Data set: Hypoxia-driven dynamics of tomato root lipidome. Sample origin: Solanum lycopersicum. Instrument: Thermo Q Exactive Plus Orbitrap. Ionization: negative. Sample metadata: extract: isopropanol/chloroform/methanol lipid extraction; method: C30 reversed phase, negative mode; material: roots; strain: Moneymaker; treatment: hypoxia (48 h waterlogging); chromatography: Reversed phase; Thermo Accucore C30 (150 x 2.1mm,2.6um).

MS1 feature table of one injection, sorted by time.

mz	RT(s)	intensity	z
134.9205	409	3.1e5	-
260.8990	409	2.4e5	-
159.0392	409	2.1e5	-
190.8876	409	1.8e5	-
144.9586	409	1.5e5	-
224.8799	409	1.5e5	-
340.8595	409	1.4e5	-
115.9603	409	1.4e5	-
176.9123	409	1.4e5	-
332.8267	409	1.3e5	-
280.8984	409	1.2e5	-
294.9504	409	1.2e5	-
184.8890	409	1.2e5	-
188.8869	409	1.2e5	-
261.9141	409	1.2e5	-
512.1390	409	1.1e5	-
159.8928	409	1.1e5	-
430.1132	409	1.0e5	-
156.8938	409	8.0e4	-
427.1142	409	7.9e4	-
392.1244	409	7.1e4	-
100.9447	409	6.6e4	-
189.8883	409	6.5e4	-
158.9077	411	1.5e5	-
112.9978	417	7.4e4	-
410.1767	419	7.0e4	-
379.1793	422	7.2e4	-
641.4271	422	6.8e4	-
437.2058	422	6.5e4	-
397.1688	424	9.2e4	-
281.2487	425	4.5e5	1
540.1490	425	3.3e5	1
596.3936	425	2.4e5	1
424.1773	425	9.7e4	-
613.3954	425	6.1e4	-
327.2542	427	2.7e5	1
193.0376	427	7.9e4	-
165.9781	427	5.9e4	-
176.9124	429	1.4e5	-
144.9161	429	1.1e5	-
